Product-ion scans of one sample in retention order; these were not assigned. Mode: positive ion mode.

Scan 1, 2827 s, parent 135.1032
{103.0408, 12 / 105.0715, 11 / 106.0672, 6 / 107.0515, 49 / 107.0869, 29 / 108.0822, 13 / 109.0120, 100 / 116.0734, 18 / 116.9886, 9 / 117.0752, 10 / 119.0354, 6 / 119.0835, 11 / 121.0903, 12 / 133.0327, 14}

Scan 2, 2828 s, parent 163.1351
{105.0355, 87 / 115.0549, 23 / 117.0716, 81 / 120.1036, 29 / 121.0667, 71 / 122.0983, 47 / 127.0766, 28 / 129.0562, 25 / 130.0661, 29 / 132.0824, 27 / 145.0678, 100 / 147.0461, 30 / 149.0313, 85 / 153.9711, 22}

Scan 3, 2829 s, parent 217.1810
{111.0456, 8 / 111.1187, 100 / 112.1217, 6 / 125.0986, 8 / 129.0717, 15 / 129.1297, 18 / 151.0775, 8 / 155.0724, 11 / 169.0893, 11 / 170.9821, 10 / 173.0838, 16 / 183.1041, 18 / 184.9825, 8 / 202.9920, 9}

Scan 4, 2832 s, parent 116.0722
{98.0728, 1 / 99.0447, 1 / 100.0790, 1 / 114.0960, 1 / 116.0728, 100}

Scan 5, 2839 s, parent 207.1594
{123.0826, 16 / 123.1188, 17 / 127.0769, 22 / 149.9638, 55 / 153.9586, 24 / 160.9624, 100 / 161.9640, 21 / 175.9803, 50 / 178.9736, 73 / 179.9758, 26 / 183.0200, 33 / 189.1147, 28 / 189.1656, 21 / 193.9915, 41}

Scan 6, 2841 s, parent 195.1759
{105.9365, 21 / 117.9375, 4 / 119.9525, 4 / 121.1035, 5 / 123.9476, 20 / 131.9534, 5 / 136.9557, 9 / 149.0147, 4 / 149.9641, 19 / 154.9664, 4 / 167.0256, 8 / 167.9751, 100 / 177.1671, 15 / 181.9906, 22}

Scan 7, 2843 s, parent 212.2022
{107.0872, 19 / 121.1035, 50 / 133.0885, 79 / 149.0623, 32 / 152.9722, 17 / 153.0083, 17 / 166.9891, 35 / 167.0252, 34 / 177.1286, 21 / 177.1667, 57 / 183.0208, 17 / 184.9986, 22 / 195.0207, 39 / 195.1255, 100}

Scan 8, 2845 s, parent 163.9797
{101.0103, 45 / 105.0353, 83 / 115.0542, 41 / 115.0781, 42 / 119.0206, 76 / 120.1041, 44 / 121.0662, 49 / 122.0988, 92 / 129.0568, 73 / 137.0318, 100 / 145.0666, 57 / 147.0461, 59 / 147.0787, 58 / 150.9727, 47}

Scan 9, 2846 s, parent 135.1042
{102.0924, 6 / 103.0405, 10 / 105.0719, 7 / 107.0506, 35 / 107.0864, 21 / 108.0835, 8 / 109.0125, 100 / 116.0723, 21 / 116.9876, 9 / 117.0759, 21 / 118.0692, 6 / 119.0857, 7 / 121.0912, 10 / 133.0302, 10}

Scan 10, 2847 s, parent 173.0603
{109.1028, 64 / 114.0935, 100 / 114.9655, 19 / 126.9453, 24 / 137.0985, 20 / 139.0780, 19 / 139.1136, 57 / 141.0157, 59 / 141.0912, 20 / 144.9489, 39 / 155.1093, 49 / 157.1258, 30 / 158.9655, 83 / 162.9616, 21}

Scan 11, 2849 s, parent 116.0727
{97.0677, 1 / 99.0463, 2 / 114.0938, 1 / 116.0729, 100}

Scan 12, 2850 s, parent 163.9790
{105.0358, 100 / 115.0422, 43 / 117.0715, 49 / 119.0207, 58 / 120.1039, 59 / 121.0677, 55 / 122.0987, 95 / 129.0569, 72 / 135.9587, 40 / 137.0315, 90 / 145.0679, 80 / 147.0474, 95 / 147.0787, 51 / 150.9723, 42}

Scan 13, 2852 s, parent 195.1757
{105.9367, 22 / 117.9372, 4 / 119.9527, 4 / 121.1035, 4 / 123.9476, 21 / 131.9530, 5 / 136.9556, 9 / 149.0147, 6 / 149.9643, 20 / 154.9665, 4 / 167.0259, 10 / 167.9751, 100 / 177.1672, 13 / 181.9909, 23}

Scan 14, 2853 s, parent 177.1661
{107.0878, 17 / 111.0463, 25 / 115.0775, 26 / 121.1033, 48 / 129.0564, 33 / 131.0882, 18 / 135.1189, 12 / 143.0726, 18 / 149.0255, 100 / 159.0830, 20 / 161.0843, 23 / 163.0486, 43 / 167.0272, 27 / 177.1670, 55}

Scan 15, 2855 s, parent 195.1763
{105.9367, 23 / 117.9374, 4 / 119.9523, 5 / 121.1030, 5 / 123.9474, 20 / 131.9534, 5 / 136.9557, 9 / 149.0145, 6 / 149.9643, 19 / 154.9664, 4 / 167.0258, 11 / 167.9750, 100 / 177.1672, 15 / 181.9906, 22}

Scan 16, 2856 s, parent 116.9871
{92.0343, 2 / 99.0448, 11 / 99.1052, 2 / 100.0787, 36 / 100.1140, 100 / 100.9932, 3 / 101.0634, 6 / 109.0357, 2 / 115.0569, 15}

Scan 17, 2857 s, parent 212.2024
{107.0873, 26 / 109.1027, 19 / 121.1034, 83 / 133.0881, 64 / 135.1190, 25 / 137.1345, 21 / 149.0621, 29 / 166.9883, 28 / 167.0249, 36 / 177.1279, 20 / 177.1669, 100 / 181.0057, 19 / 195.0202, 39 / 195.1253, 77}

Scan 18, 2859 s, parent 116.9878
{98.9905, 2 / 99.0453, 4 / 100.0782, 21 / 100.1141, 100 / 101.0614, 4 / 115.0561, 16}

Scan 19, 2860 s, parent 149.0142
{103.0561, 30 / 105.0360, 47 / 105.0716, 19 / 115.0402, 22 / 115.0782, 12 / 116.0731, 54 / 121.1035, 23 / 130.0511, 19 / 130.0887, 15 / 131.0519, 100 / 131.0869, 18 / 132.0795, 21 / 132.1041, 69 / 134.9989, 13}

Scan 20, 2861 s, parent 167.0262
{105.0352, 14 / 111.0224, 100 / 116.9877, 52 / 120.0826, 28 / 120.9831, 19 / 121.0869, 8 / 134.9990, 71 / 135.0462, 10 / 138.9939, 27 / 139.0281, 8 / 139.0530, 8 / 151.0993, 8 / 153.0097, 92 / 167.0246, 6}

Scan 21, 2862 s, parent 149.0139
{103.0560, 18 / 105.0358, 41 / 105.0693, 19 / 113.0614, 18 / 114.0936, 16 / 115.0412, 28 / 115.0773, 20 / 116.0729, 45 / 121.1025, 22 / 130.0521, 19 / 131.0522, 100 / 131.0862, 17 / 132.1036, 78 / 134.9978, 24}

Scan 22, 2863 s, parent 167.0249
{105.0354, 16 / 111.0226, 94 / 116.9876, 58 / 120.0827, 25 / 120.9826, 23 / 121.0863, 8 / 134.9988, 74 / 135.0461, 8 / 138.9935, 29 / 139.0288, 8 / 139.0537, 9 / 151.0991, 7 / 153.0095, 100 / 167.0267, 8}

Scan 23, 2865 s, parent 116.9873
{98.0688, 3 / 99.0459, 8 / 100.0552, 2 / 100.0775, 29 / 100.1141, 100 / 100.9952, 2 / 101.0608, 4 / 115.0568, 13}

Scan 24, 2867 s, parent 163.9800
{105.0350, 79 / 115.0412, 40 / 117.0708, 50 / 119.0208, 74 / 120.1038, 45 / 121.0666, 49 / 122.0987, 79 / 129.0570, 62 / 135.9595, 44 / 137.0318, 100 / 145.0666, 51 / 147.0462, 62 / 147.0801, 45 / 150.9710, 45}

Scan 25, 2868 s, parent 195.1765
{105.9365, 22 / 117.9373, 4 / 119.9525, 4 / 123.9474, 21 / 131.9531, 5 / 135.9487, 3 / 136.9553, 9 / 149.0149, 6 / 149.9642, 20 / 154.9668, 4 / 167.0263, 11 / 167.9751, 100 / 177.1667, 5 / 181.9908, 23}

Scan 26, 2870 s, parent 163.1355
{105.0354, 71 / 115.0545, 26 / 117.0723, 56 / 120.1034, 23 / 121.0671, 87 / 122.0988, 37 / 127.0774, 17 / 129.0556, 29 / 130.0657, 22 / 132.0826, 26 / 135.9594, 17 / 145.0670, 100 / 147.0470, 26 / 149.0324, 60}

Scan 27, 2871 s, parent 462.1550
{133.0894, 9 / 149.0477, 7 / 167.0580, 36 / 223.0664, 14 / 225.0482, 13 / 239.0956, 8 / 357.0579, 10 / 359.0355, 100 / 360.0356, 17 / 429.0972, 59 / 430.0983, 11 / 445.1300, 70 / 446.1302, 17 / 447.1118, 9}

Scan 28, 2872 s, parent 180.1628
{105.0352, 47 / 116.9880, 60 / 120.9831, 23 / 123.0455, 24 / 134.9989, 81 / 138.9943, 26 / 139.0194, 23 / 149.0248, 38 / 153.0098, 100 / 163.0417, 22 / 163.0780, 52 / 163.1361, 16 / 166.9891, 28 / 167.0240, 27}

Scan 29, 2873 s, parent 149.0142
{103.0553, 28 / 105.0359, 51 / 105.0706, 16 / 107.0743, 14 / 113.0628, 13 / 115.0417, 15 / 115.0769, 16 / 116.0728, 41 / 121.1021, 19 / 131.0515, 100 / 131.0858, 15 / 132.1043, 39 / 133.0649, 13 / 134.9984, 14}

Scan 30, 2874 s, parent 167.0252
{105.0351, 19 / 111.0226, 100 / 116.9880, 37 / 120.0829, 28 / 120.9829, 12 / 121.0863, 10 / 121.1001, 6 / 134.9985, 49 / 135.0468, 10 / 138.9935, 18 / 139.0540, 9 / 151.0996, 8 / 153.0095, 63 / 167.0251, 7}

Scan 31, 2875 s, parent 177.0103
{107.0874, 18 / 111.0455, 17 / 115.0777, 23 / 121.1032, 55 / 129.0567, 32 / 131.0881, 17 / 143.0730, 17 / 144.0681, 12 / 149.0249, 100 / 159.0815, 29 / 161.0854, 19 / 162.9619, 16 / 163.0476, 52 / 167.0261, 45}

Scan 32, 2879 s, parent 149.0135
{105.0715, 45 / 107.0867, 49 / 109.0665, 52 / 114.0933, 96 / 116.9877, 68 / 130.0522, 55 / 130.0881, 58 / 131.0517, 44 / 132.1045, 47 / 134.9989, 100 / 135.0466, 44 / 135.1040, 54 / 137.0318, 43 / 147.0470, 68}

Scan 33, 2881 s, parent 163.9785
{101.0103, 41 / 105.0355, 47 / 115.0422, 33 / 119.0215, 86 / 120.1039, 34 / 122.0985, 74 / 129.0564, 55 / 135.9590, 35 / 137.0319, 100 / 145.0677, 31 / 147.0472, 57 / 147.0687, 34 / 147.0769, 34 / 149.0320, 30}

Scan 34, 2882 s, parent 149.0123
{103.0561, 22 / 105.0358, 43 / 105.0711, 18 / 113.0610, 15 / 115.0404, 21 / 115.0781, 15 / 116.0724, 48 / 116.9882, 16 / 121.1030, 21 / 130.0523, 26 / 131.0515, 100 / 132.0800, 16 / 132.1038, 74 / 134.9989, 21}

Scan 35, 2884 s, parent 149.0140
{103.0562, 25 / 105.0365, 30 / 105.0721, 15 / 113.0606, 14 / 115.0412, 17 / 116.0724, 39 / 116.9875, 17 / 121.1037, 15 / 130.0506, 14 / 131.0519, 100 / 131.0889, 16 / 132.1045, 60 / 133.0663, 14 / 134.9979, 19}

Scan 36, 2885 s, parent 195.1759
{105.9366, 22 / 117.9373, 4 / 119.9526, 4 / 121.1031, 7 / 123.9474, 21 / 131.9530, 5 / 136.9555, 9 / 149.0146, 6 / 149.9641, 20 / 154.9666, 4 / 167.0257, 10 / 167.9749, 100 / 177.1670, 20 / 181.9907, 23}

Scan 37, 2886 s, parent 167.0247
{105.0354, 7 / 111.0225, 100 / 116.9878, 13 / 120.0831, 8 / 120.9829, 4 / 121.0864, 3 / 121.1019, 2 / 134.9989, 18 / 135.0466, 3 / 138.9935, 6 / 139.0540, 8 / 151.0998, 3 / 153.0096, 20 / 167.0258, 2}

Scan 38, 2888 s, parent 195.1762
{105.9367, 21 / 117.9375, 4 / 119.9526, 4 / 121.1033, 7 / 123.9475, 20 / 131.9529, 5 / 136.9557, 9 / 149.0148, 6 / 149.9643, 20 / 154.9664, 4 / 167.0260, 11 / 167.9750, 100 / 177.1672, 23 / 181.9907, 23}

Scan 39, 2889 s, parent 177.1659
{107.0873, 28 / 111.0462, 19 / 115.0768, 26 / 121.1032, 82 / 129.0574, 52 / 131.0884, 13 / 135.1187, 18 / 143.0727, 23 / 149.0255, 95 / 159.0825, 22 / 161.0847, 21 / 163.0481, 44 / 167.0269, 38 / 177.1674, 100}

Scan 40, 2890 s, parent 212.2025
{107.0873, 27 / 109.1034, 20 / 121.1033, 84 / 133.0883, 23 / 135.1191, 20 / 137.1349, 23 / 149.0622, 11 / 166.9888, 14 / 167.0257, 19 / 177.1669, 100 / 179.0265, 10 / 181.0050, 10 / 195.0201, 21 / 195.1252, 29}

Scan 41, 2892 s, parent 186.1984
{105.0722, 28 / 107.0877, 83 / 109.0671, 17 / 109.1035, 55 / 111.0820, 16 / 123.1187, 55 / 133.1031, 100 / 141.0158, 65 / 141.1415, 25 / 151.1144, 45 / 154.9683, 15 / 158.9628, 23 / 172.9791, 55 / 186.1977, 15}

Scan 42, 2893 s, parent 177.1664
{107.0873, 24 / 111.0461, 24 / 115.0772, 28 / 117.0717, 14 / 121.1032, 58 / 129.0567, 92 / 131.0876, 18 / 143.0723, 25 / 149.0247, 100 / 159.0826, 22 / 161.0840, 28 / 163.0484, 46 / 167.0272, 37 / 177.1668, 65}

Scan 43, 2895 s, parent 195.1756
{105.9367, 23 / 117.9373, 4 / 119.9523, 5 / 121.1036, 7 / 123.9475, 21 / 131.9532, 5 / 136.9555, 9 / 149.0146, 7 / 149.9643, 21 / 154.9665, 4 / 167.0257, 11 / 167.9750, 100 / 177.1671, 20 / 181.9907, 23}

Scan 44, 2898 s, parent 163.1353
{105.0353, 100 / 115.0535, 23 / 117.0714, 66 / 120.1034, 28 / 121.0672, 79 / 122.0981, 44 / 129.0567, 32 / 130.0657, 25 / 132.0826, 39 / 145.0674, 95 / 147.0467, 27 / 147.0733, 20 / 149.0318, 75 / 153.9695, 24}

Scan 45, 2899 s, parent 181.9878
{105.0354, 30 / 105.9366, 26 / 123.0460, 14 / 123.9474, 29 / 136.0786, 18 / 136.9555, 14 / 149.9700, 22 / 150.9713, 13 / 153.0091, 11 / 153.9679, 12 / 165.0099, 16 / 167.9761, 100 / 168.9806, 9 / 181.9911, 22}

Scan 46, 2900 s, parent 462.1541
{133.0879, 3 / 149.0496, 5 / 167.0580, 35 / 223.0668, 13 / 225.0454, 9 / 357.0542, 11 / 359.0343, 100 / 360.0347, 17 / 429.0975, 68 / 430.0964, 18 / 445.1292, 82 / 446.1310, 22 / 447.1107, 12 / 448.1112, 4}

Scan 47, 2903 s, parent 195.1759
{105.9366, 22 / 107.0874, 5 / 119.9527, 4 / 121.1032, 13 / 123.9476, 21 / 131.9531, 5 / 136.9555, 9 / 137.1348, 5 / 149.0148, 6 / 149.9643, 20 / 167.0257, 10 / 167.9750, 100 / 177.1671, 37 / 181.9905, 23}

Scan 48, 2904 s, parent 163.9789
{105.0354, 87 / 111.0455, 40 / 115.0424, 42 / 115.0756, 42 / 117.0712, 48 / 119.0211, 49 / 120.1034, 54 / 122.0981, 100 / 129.0576, 71 / 135.9586, 43 / 137.0315, 94 / 145.0674, 48 / 147.0473, 79 / 147.0790, 55}

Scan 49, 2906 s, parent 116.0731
{97.0869, 1 / 98.0686, 1 / 99.0463, 1 / 116.0726, 100}

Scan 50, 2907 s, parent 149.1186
{103.0563, 30 / 105.0343, 50 / 105.0723, 15 / 107.0878, 14 / 115.0416, 28 / 115.0770, 15 / 116.0726, 32 / 117.0605, 15 / 121.0662, 14 / 121.1028, 26 / 131.0524, 100 / 131.0882, 19 / 132.0816, 17 / 132.1038, 92}

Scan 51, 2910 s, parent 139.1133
{121.0417, 100 / 121.1033, 10 / 122.0454, 5 / 139.1141, 43}

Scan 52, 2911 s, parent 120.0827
{100.1138, 1 / 101.0601, 1 / 101.1164, 4 / 102.0481, 1 / 102.0926, 6 / 103.0563, 38 / 104.0586, 3 / 105.0709, 3 / 106.0668, 3 / 117.0709, 1 / 117.8500, 1 / 118.0704, 5 / 120.0830, 100}

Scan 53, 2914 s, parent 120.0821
{101.1164, 2 / 102.0492, 2 / 102.0940, 5 / 103.0564, 39 / 104.0599, 2 / 105.0721, 3 / 117.0688, 1 / 118.0675, 3 / 120.0831, 100}

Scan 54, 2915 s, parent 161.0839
{101.0618, 16 / 111.0455, 32 / 115.0559, 14 / 115.0772, 49 / 116.0733, 20 / 117.0724, 19 / 127.0373, 12 / 129.0578, 44 / 129.0921, 11 / 130.0529, 19 / 133.0673, 100 / 143.0873, 13 / 143.1085, 19 / 144.0681, 86}

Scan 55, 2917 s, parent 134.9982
{105.0737, 11 / 106.0763, 12 / 107.0521, 53 / 107.0868, 32 / 109.0124, 100 / 115.0562, 13 / 116.0719, 27 / 116.9885, 14 / 117.0763, 23 / 118.0674, 12 / 119.0860, 11 / 121.0896, 11 / 133.0301, 14 / 134.9995, 18}

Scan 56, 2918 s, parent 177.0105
{107.0880, 22 / 111.0467, 23 / 115.0773, 28 / 121.1032, 61 / 129.0568, 27 / 131.0880, 21 / 135.1191, 14 / 143.0729, 23 / 149.0248, 100 / 159.0819, 31 / 161.0840, 22 / 162.9620, 16 / 163.0480, 59 / 167.0264, 54}

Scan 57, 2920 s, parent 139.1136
{121.0418, 100 / 121.1032, 10 / 122.0455, 6 / 139.1141, 45}

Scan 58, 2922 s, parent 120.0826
{101.1153, 1 / 102.0496, 2 / 102.0942, 4 / 103.0559, 42 / 104.0590, 3 / 105.0698, 2 / 117.0715, 1 / 118.0685, 3 / 120.0829, 100}

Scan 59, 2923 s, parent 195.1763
{105.9367, 22 / 117.9374, 4 / 119.9528, 4 / 121.1034, 10 / 123.9476, 21 / 131.9532, 5 / 136.9555, 9 / 149.0149, 5 / 149.9642, 20 / 154.9665, 4 / 167.0258, 10 / 167.9751, 100 / 177.1670, 29 / 181.9906, 23}

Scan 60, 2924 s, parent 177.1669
{107.0878, 32 / 111.0460, 19 / 115.0770, 24 / 121.1033, 89 / 129.0571, 51 / 131.0874, 14 / 135.1187, 20 / 143.0724, 18 / 149.0251, 87 / 159.0818, 23 / 161.0855, 20 / 163.0490, 36 / 167.0256, 33 / 177.1670, 100}

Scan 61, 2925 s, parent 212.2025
{107.0873, 26 / 109.1029, 17 / 121.1032, 84 / 133.0886, 41 / 135.1197, 23 / 137.1349, 22 / 149.0621, 17 / 153.0091, 14 / 166.9887, 21 / 167.0255, 28 / 177.1670, 100 / 181.0050, 14 / 195.0196, 28 / 195.1251, 52}

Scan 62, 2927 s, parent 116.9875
{100.0784, 25 / 100.1135, 100 / 100.9908, 2 / 101.0603, 8 / 115.0556, 12}

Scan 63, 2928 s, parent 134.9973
{105.0715, 13 / 106.0715, 7 / 107.0506, 45 / 107.0868, 32 / 108.0851, 7 / 109.0120, 100 / 115.0556, 8 / 116.0722, 26 / 116.9864, 13 / 117.0748, 15 / 120.0837, 8 / 121.0874, 7 / 133.0318, 13 / 134.9988, 20}

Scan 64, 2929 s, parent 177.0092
{107.0874, 25 / 111.0457, 25 / 115.0773, 32 / 121.1031, 74 / 129.0567, 31 / 131.0871, 21 / 135.1192, 17 / 143.0723, 22 / 149.0238, 100 / 159.0823, 32 / 161.0854, 24 / 162.9615, 17 / 163.0483, 72 / 167.0261, 83}

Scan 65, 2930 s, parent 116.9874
{99.0444, 2 / 100.0780, 23 / 100.1143, 100 / 101.0599, 3 / 115.0546, 10}

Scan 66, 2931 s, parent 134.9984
{102.0936, 15 / 103.0408, 15 / 105.0721, 15 / 107.0507, 63 / 107.0870, 34 / 108.0825, 10 / 109.0126, 100 / 116.0732, 32 / 116.9880, 16 / 117.0735, 29 / 119.0880, 11 / 121.0896, 12 / 133.0312, 18 / 135.0001, 27}

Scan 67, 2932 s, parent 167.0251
{103.0560, 8 / 105.0357, 8 / 111.0225, 99 / 116.9878, 22 / 120.0828, 100 / 120.9828, 7 / 121.0861, 26 / 131.0517, 3 / 134.9989, 29 / 135.0459, 3 / 138.9939, 11 / 139.0543, 8 / 153.0098, 36 / 167.0254, 3}

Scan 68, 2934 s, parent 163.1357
{105.0356, 100 / 115.0542, 27 / 115.0768, 21 / 117.0720, 68 / 120.1038, 21 / 121.0666, 72 / 122.0996, 42 / 129.0564, 26 / 130.0660, 28 / 132.0827, 34 / 135.9578, 22 / 145.0677, 99 / 147.0456, 31 / 149.0314, 58}

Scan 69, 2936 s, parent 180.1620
{105.0349, 53 / 116.9881, 58 / 123.0458, 31 / 134.9987, 78 / 138.9933, 30 / 139.0202, 25 / 149.0250, 52 / 153.0097, 100 / 163.0412, 30 / 163.0782, 68 / 163.1355, 22 / 166.9895, 29 / 167.0238, 33 / 167.0562, 21}

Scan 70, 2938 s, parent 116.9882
{99.0468, 3 / 100.0777, 34 / 100.1141, 100 / 115.0572, 17}

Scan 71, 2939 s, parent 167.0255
{105.0350, 12 / 111.0224, 100 / 116.9879, 37 / 120.0827, 38 / 120.9827, 13 / 121.0866, 10 / 134.9988, 52 / 135.0458, 6 / 138.9934, 21 / 139.0281, 4 / 139.0554, 8 / 151.0989, 4 / 153.0098, 66 / 167.0267, 5}

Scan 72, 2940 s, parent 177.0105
{107.0870, 13 / 111.0460, 15 / 115.0773, 19 / 121.1031, 25 / 129.0566, 22 / 131.0872, 19 / 143.0722, 15 / 144.0689, 13 / 149.0251, 100 / 159.0816, 21 / 161.0843, 15 / 162.9619, 12 / 163.0483, 43 / 167.0267, 39}

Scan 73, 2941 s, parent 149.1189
{103.0560, 25 / 105.0354, 42 / 105.0721, 17 / 114.0925, 10 / 115.0782, 12 / 116.0742, 24 / 116.9882, 13 / 117.0749, 10 / 121.0675, 10 / 121.1033, 15 / 131.0511, 100 / 132.0811, 14 / 132.1038, 61 / 134.9985, 12}

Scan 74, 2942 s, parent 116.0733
{99.0454, 1 / 100.9959, 2 / 116.0728, 100}

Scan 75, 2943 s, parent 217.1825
{111.0460, 10 / 111.1189, 100 / 125.0620, 6 / 125.0982, 9 / 129.0709, 16 / 129.1297, 21 / 151.0774, 9 / 155.0732, 12 / 169.0898, 12 / 170.9818, 10 / 173.0836, 18 / 183.1047, 17 / 184.9814, 7 / 202.9932, 7}

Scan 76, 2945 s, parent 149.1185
{103.0567, 31 / 105.0357, 59 / 105.0711, 16 / 107.0774, 15 / 115.0410, 18 / 115.0776, 19 / 116.0727, 35 / 121.0300, 16 / 121.1037, 18 / 131.0515, 100 / 131.0878, 16 / 132.1040, 58 / 133.0655, 16 / 134.9986, 16}

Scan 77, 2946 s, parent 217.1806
{111.0458, 8 / 111.1187, 100 / 112.1221, 6 / 125.0989, 6 / 129.0708, 17 / 129.1297, 20 / 151.0778, 8 / 155.0727, 10 / 169.0888, 9 / 170.9825, 8 / 173.0836, 12 / 183.1044, 16 / 184.9828, 7 / 202.9923, 7}

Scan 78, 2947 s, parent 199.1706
{111.1200, 7 / 116.9879, 14 / 134.9608, 9 / 134.9986, 21 / 138.9560, 13 / 138.9936, 8 / 150.9560, 12 / 152.9721, 37 / 153.0098, 30 / 156.9670, 28 / 166.9889, 12 / 167.0259, 7 / 170.9832, 100 / 184.9984, 10}

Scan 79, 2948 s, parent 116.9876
{75.1065, 3 / 98.9852, 2 / 99.0456, 7 / 99.0944, 3 / 100.0777, 22 / 100.1138, 100 / 101.0623, 2 / 115.0566, 12}

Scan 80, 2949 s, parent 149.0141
{103.0558, 21 / 105.0353, 44 / 105.0727, 21 / 107.0771, 18 / 115.0414, 20 / 115.0778, 17 / 116.0722, 35 / 116.9878, 29 / 121.1034, 29 / 130.0521, 19 / 131.0514, 100 / 132.0816, 16 / 132.1034, 68 / 134.9995, 26}

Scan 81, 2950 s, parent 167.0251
{98.9763, 4 / 105.0355, 11 / 111.0224, 77 / 116.9881, 64 / 120.0829, 17 / 120.9830, 21 / 121.0866, 4 / 134.9988, 80 / 135.0459, 5 / 138.9937, 31 / 139.0293, 5 / 139.0535, 8 / 153.0096, 100 / 167.0269, 8}

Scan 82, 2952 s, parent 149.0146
{103.0560, 21 / 105.0360, 35 / 105.0729, 15 / 114.0941, 13 / 115.0761, 18 / 116.0733, 35 / 116.9873, 14 / 121.1024, 25 / 130.0517, 16 / 131.0516, 100 / 131.0873, 14 / 132.0808, 18 / 132.1041, 51 / 134.9980, 28}

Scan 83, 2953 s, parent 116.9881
{64.9614, 3 / 98.0726, 3 / 98.0958, 2 / 98.9909, 2 / 99.0471, 6 / 99.0823, 6 / 100.0505, 6 / 100.0767, 35 / 100.1141, 100 / 101.0890, 3 / 114.0012, 2 / 114.0665, 4 / 115.0563, 24}

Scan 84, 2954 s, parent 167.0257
{98.9768, 6 / 105.0353, 14 / 111.0225, 99 / 116.9878, 60 / 120.0830, 22 / 120.9829, 21 / 121.0870, 6 / 134.9989, 77 / 135.0459, 7 / 138.9938, 31 / 139.0283, 6 / 139.0541, 10 / 153.0096, 100 / 167.0251, 7}

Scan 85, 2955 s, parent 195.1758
{105.9366, 22 / 117.9375, 4 / 119.9527, 4 / 121.1033, 6 / 123.9475, 20 / 131.9531, 5 / 136.9556, 9 / 149.0147, 8 / 149.9642, 20 / 154.9669, 4 / 167.0257, 15 / 167.9750, 100 / 177.1672, 17 / 181.9905, 22}

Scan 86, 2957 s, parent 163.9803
{101.0107, 29 / 105.0353, 24 / 117.0707, 19 / 119.0205, 64 / 120.1033, 20 / 122.0989, 41 / 129.0578, 28 / 135.9588, 28 / 137.0314, 100 / 145.0667, 21 / 147.0477, 22 / 149.0319, 22 / 150.9708, 26 / 153.9689, 19}

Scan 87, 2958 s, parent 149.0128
{103.0554, 28 / 105.0355, 48 / 113.0628, 19 / 114.0925, 19 / 115.0432, 15 / 115.0772, 16 / 116.0731, 53 / 116.9874, 16 / 117.0621, 14 / 121.1023, 18 / 131.0522, 100 / 131.0849, 15 / 132.1033, 65 / 135.0007, 17}

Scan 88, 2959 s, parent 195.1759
{105.9366, 22 / 117.9371, 4 / 119.9526, 4 / 121.1032, 6 / 123.9476, 20 / 131.9528, 5 / 136.9555, 10 / 149.0145, 5 / 149.9642, 20 / 154.9664, 4 / 167.0259, 9 / 167.9750, 100 / 177.1671, 17 / 181.9905, 22}

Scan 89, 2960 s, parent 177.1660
{107.0874, 36 / 111.0461, 18 / 115.0772, 26 / 121.1035, 92 / 129.0567, 41 / 131.0882, 17 / 135.1184, 20 / 143.0733, 24 / 149.0253, 90 / 159.0831, 21 / 161.0853, 23 / 163.0480, 38 / 167.0263, 29 / 177.1665, 100}

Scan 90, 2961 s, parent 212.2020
{107.0876, 30 / 109.1025, 19 / 121.1032, 79 / 133.0880, 32 / 135.1190, 22 / 137.1356, 18 / 149.0621, 17 / 166.9894, 14 / 167.0243, 16 / 177.1260, 10 / 177.1668, 100 / 178.1696, 10 / 195.0201, 14 / 195.1250, 45}

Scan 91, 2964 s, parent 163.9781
{105.0347, 81 / 117.0735, 47 / 119.0209, 66 / 120.1049, 54 / 121.0674, 46 / 122.0987, 100 / 129.0571, 71 / 135.9583, 43 / 137.0314, 87 / 145.0678, 52 / 147.0462, 66 / 147.0758, 49 / 150.9714, 44 / 153.9690, 42}

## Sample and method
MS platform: Bruker qTOF
Preparation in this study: 1 micromolar amino acid standard mix analysed on a Bruker HD qTOF.
Sample: run type: standard; material: amino acid standard mix, 1 micromolar
Study: amino acid standard
